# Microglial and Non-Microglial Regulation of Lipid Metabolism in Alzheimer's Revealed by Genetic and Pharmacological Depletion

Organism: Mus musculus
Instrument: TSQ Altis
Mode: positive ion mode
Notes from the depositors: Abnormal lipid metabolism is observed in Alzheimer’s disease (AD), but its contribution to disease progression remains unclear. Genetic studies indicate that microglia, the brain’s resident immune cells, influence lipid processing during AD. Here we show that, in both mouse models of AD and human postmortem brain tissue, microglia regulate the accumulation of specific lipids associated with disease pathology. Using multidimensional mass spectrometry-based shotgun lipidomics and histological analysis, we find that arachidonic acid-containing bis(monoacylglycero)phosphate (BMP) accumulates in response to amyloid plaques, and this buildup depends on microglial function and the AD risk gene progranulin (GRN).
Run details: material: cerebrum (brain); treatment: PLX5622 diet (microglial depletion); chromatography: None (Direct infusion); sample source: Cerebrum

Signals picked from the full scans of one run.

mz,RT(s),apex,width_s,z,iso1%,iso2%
688.3,319,2.7e5,267,-,-,-
964.4,320,3.1e5,49,-,-,-
962.5,320,2.8e5,25,-,-,-
926.9,320,2.7e5,36,-,-,-
913.0,320,2.7e5,10,-,-,-
657.5,321,3.2e5,13,-,-,-
920.6,321,2.8e5,274,-,-,-
715.6,321,2.7e5,19,-,-,-
969.5,321,3.2e5,21,-,-,-
984.6,321,2.9e5,30,-,-,-
974.2,321,2.9e5,295,-,-,-
721.1,321,2.9e5,6,-,-,-
877.8,321,2.8e5,3,-,-,-
732.7,322,3.8e5,5,-,-,-
719.1,323,3.0e5,11,-,-,-
919.1,323,2.8e5,22,-,-,-
677.2,323,2.8e5,22,-,-,-
603.4,324,4.6e5,13,-,-,-
691.3,325,4.0e5,28,-,-,-
602.2,325,3.7e5,18,-,-,-
944.8,325,3.0e5,10,-,-,-
829.2,325,3.5e5,9,-,-,-
890.6,326,3.5e5,22,-,-,-
885.8,326,3.3e5,26,-,-,-
899.8,326,2.9e5,8,-,-,-
621.1,326,2.7e5,11,-,-,-
969.7,326,2.7e5,7,-,-,-
868.6,327,3.5e5,46,-,-,-
937.7,327,3.2e5,17,-,-,-
997.2,327,2.8e5,46,-,-,-
748.8,328,6.0e5,6,1,73,-
719.7,328,3.0e5,30,-,-,-
940.9,328,2.9e5,7,-,-,-
829.9,328,2.8e5,11,-,-,-
603.7,329,4.1e5,8,-,-,-
604.3,329,3.7e5,6,-,-,-
864.8,329,3.6e5,38,-,-,-
945.6,329,3.2e5,291,-,-,-
951.8,329,2.9e5,47,-,-,-
993.7,329,2.8e5,299,-,-,-
605.2,329,2.7e5,14,-,-,-
825.7,330,4.3e5,18,-,-,-
884.4,330,3.9e5,19,-,-,-
801.5,331,5.3e5,6,-,-,-
731.3,332,3.6e5,6,-,-,-
669.2,332,2.9e5,12,-,-,-
828.3,333,5.5e5,6,-,-,-
860.6,333,5.1e5,309,-,-,-
910.5,333,3.0e5,20,-,-,-
888.9,333,2.9e5,22,-,-,-
822.2,333,5.4e5,7,-,-,-
936.3,333,3.0e5,34,-,-,-
715.3,333,2.8e5,27,-,-,-
898.7,334,5.5e5,330,-,-,-
897.2,334,3.0e5,17,-,-,-
898.0,335,3.6e5,22,-,-,-
911.8,335,2.9e5,10,-,-,-
941.5,335,2.9e5,49,-,-,-
857.7,336,3.2e5,309,-,-,-
896.3,337,3.5e5,13,-,-,-
858.8,337,3.1e5,18,-,-,-
825.5,337,4.9e5,41,-,-,-
751.8,337,4.2e5,10,-,-,-
711.0,339,6.7e5,8,-,-,-
912.6,339,3.2e5,38,-,-,-
623.0,339,3.1e5,8,-,-,-
874.8,339,2.9e5,24,-,-,-
942.8,339,2.8e5,28,-,-,-
971.4,339,2.8e5,10,1,93,-
661.4,339,2.7e5,9,-,-,-
937.5,339,2.7e5,15,-,-,-
916.3,339,2.7e5,6,-,-,-
913.9,340,5.8e5,53,-,-,-
827.6,340,5.2e5,351,-,-,-
669.4,341,3.8e5,33,-,-,-
719.9,341,2.8e5,4,-,-,-
930.3,341,2.7e5,57,-,-,-
709.7,341,3.6e5,6,-,-,-
865.3,341,3.0e5,14,-,-,-
703.5,343,3.2e5,26,-,-,-
647.4,343,2.9e5,25,-,-,-
956.6,343,2.8e5,59,-,-,-
923.6,343,2.7e5,34,-,-,-
822.3,345,5.6e5,8,-,-,-
914.1,345,3.7e5,6,-,-,-
892.9,345,3.2e5,41,-,-,-
928.5,345,2.9e5,17,-,-,-
988.2,345,2.7e5,12,-,-,-
730.3,345,4.8e5,26,-,-,-
898.4,345,3.3e5,13,-,-,-
717.5,345,3.3e5,18,-,-,-
733.1,345,2.9e5,13,-,-,-
924.2,345,2.9e5,26,-,-,-
908.5,345,2.9e5,60,-,-,-
690.0,345,2.7e5,15,-,-,-
716.7,346,3.4e5,55,-,-,-
893.4,347,3.1e5,17,-,-,-
872.9,347,3.0e5,6,-,-,-
827.3,348,5.9e5,12,-,-,-
809.7,348,4.8e5,8,-,-,-
